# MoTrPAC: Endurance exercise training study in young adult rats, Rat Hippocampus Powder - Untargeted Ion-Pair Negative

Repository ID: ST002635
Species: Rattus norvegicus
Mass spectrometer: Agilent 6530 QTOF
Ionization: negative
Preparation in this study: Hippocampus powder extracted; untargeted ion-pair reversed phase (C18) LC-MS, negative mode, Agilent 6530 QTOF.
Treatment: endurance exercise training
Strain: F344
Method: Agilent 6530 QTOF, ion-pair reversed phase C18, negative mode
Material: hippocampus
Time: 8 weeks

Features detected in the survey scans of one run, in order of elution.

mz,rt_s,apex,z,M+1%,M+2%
781.052,795,1.7e3,-,-,-
628.034,795,1.3e3,-,-,-
684.041,795,1.1e3,-,-,-
581.026,795,1.1e3,-,-,-
634.038,795,1.1e3,-,-,-
685.039,796,1.9e3,-,-,-
753.042,796,1.7e3,-,-,-
583.036,796,1.6e3,-,-,-
591.033,796,1.3e3,-,-,-
712.049,796,1.3e3,-,-,-
672.039,796,1.0e3,-,-,-
626.032,796,9.9e2,-,-,-
723.042,797,2.5e3,-,-,-
593.027,797,2.0e3,-,-,-
867.055,797,1.9e3,-,-,-
631.028,797,1.7e3,-,-,-
899.044,797,1.6e3,-,-,-
781.038,797,1.6e3,-,-,-
739.044,797,1.6e3,-,-,-
565.034,797,1.5e3,-,-,-
822.067,797,1.1e3,-,-,-
545.030,797,1.1e3,-,-,-
639.030,798,1.9e3,-,-,-
717.050,798,1.9e3,-,-,-
661.043,798,1.6e3,-,-,-
927.057,798,1.5e3,-,-,-
728.042,798,1.3e3,-,-,-
567.024,798,1.2e3,-,-,-
642.034,798,1.1e3,-,-,-
666.037,798,1.1e3,-,-,-
979.052,798,9.9e2,-,-,-
705.041,799,2.0e3,-,-,-
783.053,799,1.9e3,1,52,-
681.033,799,1.7e3,-,-,-
605.024,799,1.5e3,-,-,-
636.015,799,1.3e3,-,-,-
788.038,799,1.2e3,-,-,-
929.052,799,1.1e3,-,-,-
774.040,799,1.0e3,-,-,-
734.055,799,1.0e3,-,-,-
702.043,799,9.9e2,-,-,-
811.055,800,2.0e3,-,-,-
877.044,800,1.7e3,-,-,-
611.043,800,1.4e3,-,-,-
601.325,800,1.0e3,-,-,-
725.040,801,2.2e3,-,-,-
831.053,801,2.0e3,-,-,-
797.051,801,1.8e3,-,-,-
905.051,801,1.6e3,-,-,-
901.049,801,1.4e3,-,-,-
700.039,801,1.3e3,-,-,-
670.047,801,1.2e3,-,-,-
837.047,802,2.1e3,-,-,-
893.057,802,1.7e3,-,-,-
682.025,802,1.4e3,-,-,-
923.047,802,1.2e3,-,-,-
554.009,802,1.2e3,-,-,-
680.032,802,1.1e3,-,-,-
949.071,802,1.0e3,-,-,-
879.055,803,1.9e3,-,-,-
859.052,803,1.9e3,-,-,-
869.065,803,1.8e3,-,-,-
615.036,803,1.7e3,-,-,-
738.046,803,1.3e3,-,-,-
698.044,803,1.2e3,-,-,-
660.043,803,1.1e3,-,-,-
778.048,803,1.0e3,-,-,-
719.044,804,2.7e3,1,46,-
703.042,804,2.5e3,-,-,-
693.038,804,2.1e3,-,-,-
865.048,804,2.1e3,-,-,-
847.047,804,1.9e3,-,-,-
816.051,804,1.5e3,-,-,-
915.054,804,1.4e3,-,-,-
545.025,804,1.2e3,-,-,-
786.057,804,1.1e3,-,-,-
772.057,804,1.1e3,-,-,-
565.021,804,1.1e3,-,-,-
821.041,805,2.2e3,-,-,-
661.041,805,1.9e3,1,61,-
795.033,805,1.8e3,-,-,-
611.030,805,1.8e3,-,-,-
800.042,805,1.6e3,-,-,-
688.051,805,1.5e3,-,-,-
919.060,805,1.5e3,-,-,-
752.048,805,1.4e3,-,-,-
812.061,805,1.3e3,-,-,-
933.079,805,1.2e3,-,-,-
943.049,805,1.1e3,-,-,-
965.062,805,1.1e3,-,-,-
551.031,806,2.5e3,-,-,-
651.032,806,2.3e3,-,-,-
843.048,806,2.2e3,-,-,-
645.031,806,2.1e3,-,-,-
655.039,806,1.9e3,-,-,-
899.054,806,1.7e3,-,-,-
458.240,806,1.6e3,-,-,-
877.047,806,1.6e3,-,-,-
895.063,806,1.5e3,-,-,-
887.049,806,1.5e3,-,-,-
742.046,806,1.4e3,-,-,-
917.067,806,1.4e3,-,-,-
686.044,806,1.4e3,-,-,-
668.028,806,1.3e3,-,-,-
543.021,806,1.2e3,-,-,-
844.064,806,1.2e3,-,-,-
573.023,806,1.1e3,-,-,-
748.057,806,1.1e3,-,-,-
872.044,806,1.0e3,-,-,-
675.039,807,2.5e3,-,-,-
743.050,807,2.5e3,-,-,-
699.039,807,2.2e3,-,-,-
669.031,807,2.2e3,-,-,-
587.019,807,1.8e3,-,-,-
905.060,807,1.6e3,-,-,-
617.019,807,1.6e3,-,-,-
623.028,807,1.5e3,-,-,-
585.328,807,1.5e3,-,-,-
579.027,807,1.4e3,-,-,-
569.021,807,1.4e3,-,-,-
854.051,807,1.2e3,-,-,-
642.049,807,9.9e2,-,-,-
805.048,808,2.8e3,-,-,-
555.354,808,2.7e3,1,48,-
681.025,808,2.6e3,-,-,-
793.038,808,2.6e3,-,-,-
316.921,808,2.6e3,-,-,-
835.045,808,2.3e3,-,-,-
669.030,808,2.3e3,-,-,-
737.040,808,2.2e3,1,62,-
767.046,808,2.2e3,-,-,-
813.048,808,2.0e3,-,-,-
815.049,808,2.0e3,-,-,-
689.034,808,2.0e3,-,-,-
877.064,808,2.0e3,-,-,-
625.032,808,1.9e3,-,-,-
875.056,808,1.9e3,-,-,-
629.034,808,1.7e3,-,-,-
653.034,808,1.7e3,-,-,-
766.047,808,1.6e3,-,-,-
923.064,808,1.5e3,-,-,-
764.037,808,1.4e3,-,-,-
963.063,808,1.2e3,-,-,-
945.070,808,1.2e3,-,-,-
732.051,808,1.2e3,-,-,-
589.034,808,1.2e3,-,-,-
702.031,808,1.1e3,-,-,-
608.036,808,1.1e3,-,-,-
757.044,809,2.9e3,-,-,-
759.041,809,2.7e3,-,-,-
791.040,809,2.5e3,-,-,-
861.054,809,2.4e3,-,-,-
643.036,809,2.4e3,-,-,-
731.037,809,2.2e3,-,-,-
705.043,809,2.1e3,-,-,-
829.062,809,2.1e3,-,-,-
851.045,809,2.1e3,-,-,-
687.038,809,2.1e3,-,-,-
609.030,809,1.6e3,-,-,-
774.055,809,1.5e3,-,-,-
808.048,809,1.5e3,-,-,-
911.059,809,1.4e3,-,-,-
614.032,809,1.3e3,-,-,-
927.071,809,1.3e3,-,-,-
931.049,809,1.3e3,1,55,-
652.035,809,1.1e3,-,-,-
581.031,809,1.1e3,-,-,-
819.051,810,3.0e3,-,-,-
741.042,810,2.7e3,-,-,-
821.051,810,2.7e3,-,-,-
727.043,810,2.6e3,1,60,-
695.036,810,2.4e3,1,41,-
855.054,810,2.3e3,-,-,-
641.031,810,2.2e3,-,-,-
867.062,810,2.1e3,-,-,-
845.053,810,2.1e3,-,-,-
657.036,810,1.8e3,-,-,-
681.038,810,1.8e3,-,-,-
472.003,810,1.7e3,-,-,-
883.058,810,1.7e3,-,-,-
678.027,810,1.6e3,-,-,-
935.064,810,1.6e3,1,58,-
684.034,810,1.4e3,-,-,-
714.039,810,1.4e3,-,-,-
640.033,810,1.3e3,-,-,-
947.060,810,1.1e3,-,-,-
951.070,810,1.1e3,-,-,-
941.072,810,1.0e3,-,-,-
769.040,811,2.9e3,-,-,-
785.046,811,2.8e3,-,-,-
799.052,811,2.2e3,-,-,-
671.037,811,2.0e3,-,-,-
897.059,811,1.8e3,-,-,-
635.033,811,1.8e3,-,-,-
613.028,811,1.7e3,-,-,-
917.054,811,1.7e3,1,40,-
907.056,811,1.7e3,-,-,-
597.037,811,1.5e3,-,-,-
985.004,811,1.2e3,-,-,-
961.072,811,1.1e3,-,-,-
773.046,812,2.9e3,-,-,-
791.046,812,2.9e3,-,-,-
677.038,812,2.6e3,-,-,-
769.048,812,2.5e3,-,-,-
740.041,812,2.4e3,-,-,-
785.054,812,2.3e3,-,-,-
717.039,812,2.3e3,-,-,-
691.038,812,2.1e3,-,-,-
673.037,812,2.1e3,1,58,-
881.057,812,1.9e3,-,-,-
830.055,812,1.6e3,-,-,-
641.044,812,1.5e3,-,-,-
814.053,812,1.4e3,-,-,-
762.045,812,1.4e3,-,-,-
660.047,812,1.1e3,-,-,-
626.040,812,1.1e3,-,-,-
765.044,813,2.7e3,-,-,-
733.041,813,2.5e3,-,-,-
827.046,813,2.3e3,-,-,-
825.045,813,2.2e3,-,-,-
867.059,813,2.1e3,-,-,-
661.032,813,2.0e3,-,-,-
619.024,813,1.9e3,-,-,-
627.034,813,1.7e3,-,-,-
838.053,813,1.6e3,-,-,-
810.048,813,1.5e3,-,-,-
595.031,813,1.4e3,-,-,-
802.044,813,1.4e3,-,-,-
597.028,813,1.2e3,-,-,-
555.018,813,1.1e3,-,-,-
638.025,813,1.0e3,-,-,-
683.035,814,2.8e3,-,-,-
743.042,814,2.7e3,-,-,-
663.030,814,2.5e3,1,43,-
665.038,814,2.2e3,1,39,82
849.054,814,2.2e3,-,-,-
808.059,814,1.7e3,-,-,-
903.070,814,1.6e3,-,-,-
680.042,814,1.5e3,-,-,-
510.130,814,1.3e3,-,-,-
982.025,814,1.3e3,-,-,-
931.075,814,1.2e3,-,-,-
447.135,815,3.4e3,-,-,-
789.052,815,3.1e3,1,52,-
761.046,815,2.9e3,1,65,-
719.035,815,2.5e3,-,-,-
745.039,815,2.4e3,-,-,-
755.045,815,2.3e3,-,-,-
702.058,815,2.0e3,-,-,-
903.057,815,1.5e3,1,64,-
889.057,815,1.4e3,-,-,-
617.086,815,1.3e3,-,-,-
864.049,815,1.3e3,-,-,-
603.031,815,1.2e3,-,-,-
876.074,815,1.2e3,-,-,-
971.061,815,1.1e3,-,-,-
888.052,815,1.0e3,-,-,-
647.035,816,2.4e3,-,-,-
735.043,816,2.2e3,-,-,-
873.053,816,1.9e3,-,-,-
607.027,816,1.6e3,-,-,-
768.048,816,1.5e3,-,-,-
702.049,816,1.5e3,-,-,-
682.032,816,1.2e3,-,-,-
644.032,816,1.2e3,-,-,-
933.060,816,1.1e3,-,-,-
935.073,816,1.0e3,-,-,-
715.037,817,3.1e3,-,-,-
727.035,817,2.9e3,-,-,-
739.048,817,2.7e3,-,-,-
709.036,817,2.5e3,1,70,103
795.045,817,2.5e3,1,73,-
777.041,817,2.4e3,1,65,-
871.053,817,2.2e3,-,-,-
756.054,817,1.9e3,-,-,-
746.044,817,1.9e3,-,-,-
724.047,817,1.9e3,-,-,-
885.058,817,1.8e3,-,-,-
865.062,817,1.8e3,-,-,-
826.051,817,1.8e3,-,-,-
639.038,817,1.5e3,-,-,-
696.042,817,1.5e3,-,-,-
573.013,817,1.5e3,-,-,-
899.066,817,1.4e3,-,-,-
836.044,817,1.4e3,-,-,-
872.044,817,1.3e3,-,-,-
664.356,817,1.2e3,-,-,-
642.040,817,1.1e3,-,-,-
939.063,817,1.1e3,-,-,-
448.174,818,3.8e3,1,32,-
699.029,818,2.9e3,-,-,-
445.200,818,2.8e3,-,-,-
725.039,818,2.7e3,-,-,-
803.048,818,2.7e3,-,-,-
697.039,818,2.7e3,-,-,-
775.042,818,2.6e3,-,-,-
787.045,818,2.6e3,-,-,-
801.050,818,2.6e3,-,-,-
783.049,818,2.5e3,1,78,-
771.052,818,2.4e3,1,69,-
809.049,818,2.4e3,-,-,-
763.038,818,2.3e3,1,75,-
753.048,818,2.3e3,-,-,-
659.041,818,1.8e3,-,-,-
760.043,818,1.7e3,-,-,-
469.029,818,1.6e3,-,-,-
734.048,818,1.6e3,-,-,-
714.036,818,1.6e3,-,-,-
692.039,818,1.5e3,-,-,-
880.061,818,1.4e3,-,-,-
623.011,818,1.4e3,-,-,-
585.019,818,1.3e3,-,-,-
747.044,819,3.0e3,1,57,-
743.036,819,2.7e3,-,-,-
811.052,819,2.6e3,-,-,-
701.038,819,2.5e3,-,-,-
767.050,819,2.3e3,-,-,-
738.047,819,2.1e3,-,-,-
790.059,819,1.9e3,-,-,-
800.057,819,1.8e3,-,-,-
877.064,819,1.7e3,1,75,-
832.060,819,1.7e3,-,-,-
871.070,819,1.7e3,-,-,-
657.041,819,1.6e3,-,-,-
637.029,819,1.5e3,-,-,-
666.034,819,1.5e3,-,-,-
860.060,819,1.5e3,-,-,-
736.050,819,1.5e3,-,-,-
758.058,819,1.4e3,-,-,-
615.017,819,1.4e3,-,-,-
577.009,819,9.9e2,-,-,-
829.049,820,3.0e3,1,45,-
731.044,820,2.7e3,-,-,-
729.038,820,2.6e3,-,-,-
779.047,820,2.5e3,-,-,-
817.053,820,2.3e3,-,-,-
781.047,820,2.3e3,1,74,-
839.048,820,2.2e3,-,-,-
833.055,820,2.2e3,-,-,-
816.060,820,2.1e3,-,-,-
665.025,820,1.9e3,-,-,-
820.050,820,1.8e3,-,-,-
770.051,820,1.8e3,-,-,-
895.065,820,1.7e3,-,-,-
792.052,820,1.6e3,-,-,-
798.063,820,1.6e3,-,-,-
627.021,820,1.6e3,-,-,-
635.026,820,1.5e3,-,-,-
848.071,820,1.5e3,-,-,-
874.067,820,1.5e3,-,-,-
892.066,820,1.3e3,-,-,-
886.062,820,1.2e3,-,-,-
947.059,820,1.1e3,-,-,-
362.159,821,3.5e3,-,-,-
277.182,821,3.4e3,-,-,-
807.047,821,2.9e3,1,62,-
793.048,821,2.9e3,1,64,-
359.185,821,2.6e3,-,-,-
751.039,821,2.6e3,-,-,-
797.048,821,2.6e3,1,66,-
823.047,821,2.5e3,-,-,-
765.035,821,2.4e3,-,-,-
869.056,821,2.3e3,-,-,-
780.053,821,2.1e3,-,-,-
804.053,821,2.1e3,-,-,-
754.055,821,1.7e3,-,-,-
862.075,821,1.7e3,-,-,-
444.160,821,1.5e3,-,-,-
828.052,821,1.5e3,-,-,-
897.055,821,1.5e3,1,69,-
718.051,821,1.5e3,-,-,-
381.166,821,1.5e3,-,-,-
856.054,821,1.5e3,-,-,-
882.060,821,1.3e3,-,-,-
887.067,821,1.3e3,-,-,-
660.034,821,1.3e3,-,-,-
901.063,821,1.2e3,-,-,-
621.012,821,1.1e3,-,-,-
763.032,822,2.3e3,-,-,-
851.059,822,2.1e3,1,72,-
687.032,822,2.1e3,-,-,-
840.057,822,2.0e3,-,-,-
764.040,822,1.9e3,-,-,-
857.063,822,1.8e3,-,-,-
722.045,822,1.8e3,-,-,-
810.066,822,1.7e3,-,-,-
728.030,822,1.6e3,-,-,-
889.068,822,1.6e3,-,-,-
854.062,822,1.5e3,-,-,-
888.066,822,1.4e3,-,-,-
911.044,822,1.3e3,-,-,-
587.011,822,1.3e3,-,-,-
430.291,822,1.2e3,-,-,-
933.072,822,1.2e3,-,-,-
902.070,822,1.2e3,-,-,-
922.063,822,1.1e3,-,-,-
690.037,822,1.1e3,-,-,-
680.027,822,1.1e3,-,-,-
555.008,822,1.0e3,-,-,-
911.764,823,4.5e3,-,-,-
